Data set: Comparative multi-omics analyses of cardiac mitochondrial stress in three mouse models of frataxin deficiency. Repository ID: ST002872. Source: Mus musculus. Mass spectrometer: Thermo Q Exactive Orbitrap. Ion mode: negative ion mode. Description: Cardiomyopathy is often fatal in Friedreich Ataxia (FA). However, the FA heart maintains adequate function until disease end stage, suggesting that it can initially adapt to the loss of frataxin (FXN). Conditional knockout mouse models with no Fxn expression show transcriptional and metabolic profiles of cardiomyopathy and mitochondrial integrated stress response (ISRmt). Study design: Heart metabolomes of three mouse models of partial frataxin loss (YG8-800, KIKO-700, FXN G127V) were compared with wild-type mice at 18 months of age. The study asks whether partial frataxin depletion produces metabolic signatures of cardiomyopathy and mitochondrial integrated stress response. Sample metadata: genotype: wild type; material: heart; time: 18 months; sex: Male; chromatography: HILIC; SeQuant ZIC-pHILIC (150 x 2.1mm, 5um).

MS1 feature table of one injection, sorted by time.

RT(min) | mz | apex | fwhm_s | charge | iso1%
11.60 | 156.001 | 2.7e4 | 23 | - | -
11.60 | 140.071 | 2.6e4 | 24 | - | -
11.60 | 89.047 | 2.5e4 | 5 | - | -
11.60 | 138.982 | 2.2e4 | 17 | - | -
11.62 | 634.152 | 1.3e5 | 9 | 1 | 23
11.62 | 135.050 | 1.1e5 | 256 | - | -
11.62 | 302.055 | 8.8e4 | 11 | - | -
11.62 | 353.027 | 5.0e4 | 11 | - | -
11.62 | 656.134 | 3.5e4 | 6 | - | -
11.62 | 169.025 | 2.2e4 | 21 | - | -
11.62 | 220.028 | 2.0e4 | 7 | - | -
11.64 | 132.024 | 1.3e5 | 7 | - | -
11.64 | 324.086 | 1.2e5 | 12 | - | -
11.64 | 143.108 | 8.2e4 | 330 | - | -
11.64 | 115.076 | 7.5e4 | 418 | - | -
11.64 | 337.078 | 3.1e4 | 16 | - | -
11.64 | 168.066 | 3.0e4 | 382 | - | -
11.64 | 139.999 | 2.8e4 | 84 | - | -
11.64 | 125.047 | 2.6e4 | 36 | - | -
11.64 | 127.076 | 2.3e4 | 22 | - | -
11.66 | 160.061 | 1.4e5 | 13 | - | -
11.66 | 626.602 | 4.3e4 | 7 | - | -
11.66 | 118.005 | 2.1e4 | 34 | - | -
11.66 | 557.079 | 1.9e4 | 10 | - | -
11.66 | 85.004 | 1.8e4 | 10 | - | -
11.68 | 132.069 | 1.3e5 | 9 | - | -
11.68 | 323.047 | 6.3e4 | 6 | - | -
11.68 | 456.085 | 4.6e4 | 6 | - | -
11.68 | 294.083 | 4.2e4 | 10 | - | -
11.68 | 450.067 | 3.8e4 | 7 | - | -
11.68 | 523.076 | 2.4e4 | 7 | - | -
11.68 | 768.108 | 2.0e4 | 11 | - | -
11.70 | 487.099 | 1.1e5 | 12 | - | -
11.70 | 132.022 | 6.2e4 | 12 | - | -
11.70 | 72.009 | 3.0e4 | 58 | - | -
11.70 | 213.017 | 2.1e4 | 12 | - | -
11.70 | 193.024 | 2.0e4 | 14 | - | -
11.70 | 146.013 | 2.0e4 | 11 | - | -
11.70 | 109.008 | 1.5e4 | 11 | - | -
11.72 | 132.071 | 1.4e5 | 7 | - | -
11.72 | 71.014 | 7.4e4 | 36 | - | -
11.72 | 479.093 | 6.2e4 | 16 | - | -
11.72 | 642.119 | 5.7e4 | 10 | - | -
11.72 | 140.046 | 3.8e4 | 61 | - | -
11.72 | 402.125 | 3.3e4 | 11 | - | -
11.72 | 259.057 | 3.2e4 | 11 | - | -
11.72 | 125.900 | 2.9e4 | 5 | - | -
11.72 | 118.030 | 2.2e4 | 11 | - | -
11.72 | 533.104 | 2.1e4 | 9 | - | -
11.72 | 193.062 | 1.9e4 | 23 | - | -
11.74 | 115.921 | 8.2e4 | 15 | - | -
11.74 | 265.067 | 6.6e4 | 15 | - | -
11.74 | 230.007 | 4.6e4 | 15 | - | -
11.74 | 218.006 | 3.7e4 | 59 | - | -
11.74 | 112.023 | 3.3e4 | 362 | - | -
11.74 | 661.127 | 3.3e4 | 7 | - | -
11.74 | 163.051 | 2.2e4 | 64 | - | -
11.74 | 119.025 | 2.1e4 | 25 | - | -
11.74 | 145.040 | 2.1e4 | 10 | - | -
11.74 | 168.005 | 1.7e4 | 16 | - | -
11.76 | 279.026 | 4.8e4 | 16 | - | -
11.76 | 214.021 | 4.7e4 | 15 | - | -
11.76 | 131.823 | 3.5e4 | 14 | - | -
11.76 | 132.239 | 3.4e4 | 10 | - | -
11.76 | 256.236 | 2.9e4 | 96 | - | -
11.76 | 144.981 | 2.0e4 | 6 | - | -
11.76 | 109.000 | 1.8e4 | 50 | - | -
11.78 | 436.052 | 1.1e5 | 10 | - | -
11.78 | 106.005 | 1.0e5 | 231 | - | -
11.78 | 143.976 | 8.5e4 | 15 | - | -
11.78 | 303.023 | 4.4e4 | 14 | - | -
11.78 | 444.045 | 3.0e4 | 10 | - | -
11.78 | 182.009 | 2.6e4 | 33 | - | -
11.78 | 483.077 | 2.0e4 | 8 | - | -
11.78 | 199.097 | 2.0e4 | 18 | - | -
11.78 | 138.039 | 1.6e4 | 14 | - | -
11.78 | 141.067 | 1.6e4 | 16 | - | -
11.80 | 231.955 | 1.4e5 | 15 | - | -
11.80 | 110.008 | 1.1e5 | 198 | - | -
11.80 | 289.026 | 9.3e4 | 12 | - | -
11.80 | 229.998 | 7.8e4 | 16 | - | -
11.80 | 110.985 | 6.9e4 | 14 | - | -
11.80 | 458.033 | 4.1e4 | 11 | - | -
11.80 | 121.041 | 3.6e4 | 36 | - | -
11.80 | 303.014 | 3.4e4 | 13 | - | -
11.80 | 204.030 | 2.6e4 | 40 | - | -
11.80 | 239.140 | 2.1e4 | 47 | - | -
11.80 | 139.023 | 1.9e4 | 19 | - | -
11.80 | 234.020 | 1.6e4 | 11 | - | -
11.82 | 442.069 | 1.3e5 | 11 | 1 | 16
11.82 | 636.198 | 7.5e4 | 15 | 1 | 22
11.82 | 274.104 | 7.0e4 | 10 | - | -
11.82 | 154.051 | 6.4e4 | 413 | - | -
11.82 | 115.023 | 3.2e4 | 19 | - | -
11.82 | 162.077 | 2.1e4 | 47 | - | -
11.82 | 289.054 | 1.8e4 | 8 | - | -
11.82 | 113.026 | 1.7e4 | 10 | - | -
11.84 | 309.031 | 1.0e5 | 11 | - | -
11.84 | 501.075 | 7.5e4 | 15 | - | -
11.84 | 251.989 | 5.2e4 | 16 | - | -
11.84 | 178.014 | 5.2e4 | 419 | - | -
11.84 | 464.051 | 3.8e4 | 11 | - | -
11.84 | 380.086 | 3.1e4 | 9 | - | -
11.84 | 145.087 | 3.0e4 | 395 | - | -
11.84 | 309.019 | 2.6e4 | 11 | - | -
11.84 | 480.015 | 2.6e4 | 6 | - | -
11.84 | 172.098 | 2.6e4 | 251 | - | -
11.84 | 131.054 | 2.5e4 | 19 | - | -
11.84 | 144.045 | 2.4e4 | 9 | - | -
11.84 | 116.043 | 2.3e4 | 27 | - | -
11.84 | 97.029 | 2.1e4 | 60 | - | -
11.84 | 269.088 | 1.9e4 | 13 | - | -
11.84 | 170.082 | 1.9e4 | 18 | - | -
11.84 | 180.041 | 1.7e4 | 15 | - | -
11.84 | 305.082 | 1.7e4 | 5 | - | -
11.84 | 140.986 | 1.6e4 | 10 | - | -
11.87 | 214.033 | 1.3e5 | 16 | - | -
11.87 | 331.013 | 3.4e4 | 13 | - | -
11.87 | 324.996 | 3.3e4 | 11 | - | -
11.87 | 205.025 | 2.3e4 | 20 | - | -
11.89 | 134.894 | 1.2e5 | 21 | - | -
11.89 | 162.041 | 4.6e4 | 15 | - | -
11.89 | 278.981 | 4.3e4 | 6 | - | -
11.89 | 563.182 | 4.0e4 | 21 | - | -
11.89 | 217.007 | 3.7e4 | 16 | - | -
11.89 | 189.989 | 3.1e4 | 15 | - | -
11.89 | 136.891 | 2.7e4 | 20 | - | -
11.89 | 158.127 | 2.3e4 | 53 | - | -
11.89 | 203.067 | 1.8e4 | 9 | - | -
11.91 | 247.049 | 1.3e5 | 14 | - | -
11.91 | 236.015 | 8.0e4 | 6 | - | -
11.91 | 99.006 | 7.0e4 | 27 | - | -
11.91 | 261.072 | 5.8e4 | 13 | - | -
11.91 | 230.022 | 5.2e4 | 14 | - | -
11.91 | 242.052 | 4.8e4 | 6 | - | -
11.91 | 503.161 | 2.9e4 | 15 | - | -
11.91 | 137.003 | 2.6e4 | 49 | - | -
11.93 | 326.025 | 1.2e5 | 6 | - | -
11.93 | 194.906 | 1.1e5 | 11 | - | -
11.93 | 116.928 | 1.0e5 | 13 | - | -
11.93 | 217.030 | 8.8e4 | 8 | - | -
11.93 | 127.999 | 7.9e4 | 56 | - | -
11.93 | 182.045 | 6.9e4 | 29 | - | -
11.93 | 308.098 | 6.6e4 | 11 | - | -
11.93 | 174.992 | 6.5e4 | 56 | - | -
11.93 | 357.104 | 5.4e4 | 10 | - | -
11.93 | 203.023 | 4.4e4 | 62 | - | -
11.93 | 116.972 | 2.8e4 | 43 | - | -
11.93 | 148.044 | 2.1e4 | 11 | - | -
11.93 | 177.055 | 1.5e4 | 16 | - | -
11.93 | 108.996 | 1.5e4 | 10 | - | -
11.95 | 382.100 | 1.1e5 | 8 | - | -
11.95 | 152.018 | 8.3e4 | 90 | - | -
11.95 | 260.088 | 3.6e4 | 11 | - | -
11.95 | 540.052 | 2.8e4 | 24 | - | -
11.95 | 560.079 | 2.8e4 | 9 | - | -
11.95 | 335.012 | 2.8e4 | 5 | - | -
11.95 | 192.958 | 2.3e4 | 6 | - | -
11.95 | 143.054 | 1.8e4 | 6 | - | -
11.95 | 207.009 | 1.8e4 | 10 | - | -
11.95 | 191.046 | 1.7e4 | 10 | - | -
11.95 | 190.966 | 1.7e4 | 16 | - | -
11.97 | 351.069 | 7.8e4 | 8 | - | -
11.97 | 478.090 | 7.7e4 | 12 | - | -
11.97 | 212.962 | 4.4e4 | 8 | - | -
11.97 | 261.001 | 4.4e4 | 15 | - | -
11.97 | 554.113 | 3.8e4 | 6 | - | -
11.97 | 228.965 | 3.1e4 | 6 | - | -
11.97 | 110.001 | 1.9e4 | 30 | - | -
11.99 | 136.999 | 1.2e5 | 153 | - | -
11.99 | 268.983 | 8.6e4 | 19 | - | -
11.99 | 296.021 | 4.6e4 | 19 | - | -
11.99 | 334.007 | 4.4e4 | 18 | - | -
11.99 | 372.070 | 4.4e4 | 6 | - | -
11.99 | 281.045 | 4.2e4 | 12 | - | -
11.99 | 558.997 | 3.7e4 | 9 | - | -
11.99 | 94.980 | 3.2e4 | 64 | - | -
11.99 | 348.909 | 2.6e4 | 12 | - | -
11.99 | 164.994 | 2.4e4 | 39 | - | -
11.99 | 250.145 | 2.1e4 | 34 | - | -
12.01 | 518.069 | 1.2e5 | 16 | - | -
12.01 | 258.038 | 9.6e4 | 12 | - | -
12.01 | 300.049 | 9.3e4 | 18 | - | -
12.01 | 384.976 | 5.4e4 | 14 | - | -
12.01 | 379.028 | 3.9e4 | 16 | - | -
12.01 | 538.019 | 3.5e4 | 11 | - | -
12.01 | 731.010 | 3.3e4 | 12 | - | -
12.01 | 371.019 | 2.6e4 | 14 | - | -
12.01 | 440.986 | 2.5e4 | 7 | - | -
12.01 | 419.063 | 2.4e4 | 10 | - | -
12.01 | 317.027 | 1.9e4 | 11 | - | -
12.01 | 333.023 | 1.7e4 | 6 | - | -
12.01 | 91.004 | 1.7e4 | 10 | - | -
12.03 | 171.016 | 8.2e4 | 16 | - | -
12.03 | 347.038 | 8.0e4 | 11 | - | -
12.03 | 468.032 | 6.7e4 | 14 | - | -
12.03 | 170.996 | 6.2e4 | 42 | - | -
12.03 | 472.062 | 4.3e4 | 11 | - | -
12.03 | 192.030 | 3.1e4 | 116 | - | -
12.03 | 148.015 | 2.7e4 | 61 | - | -
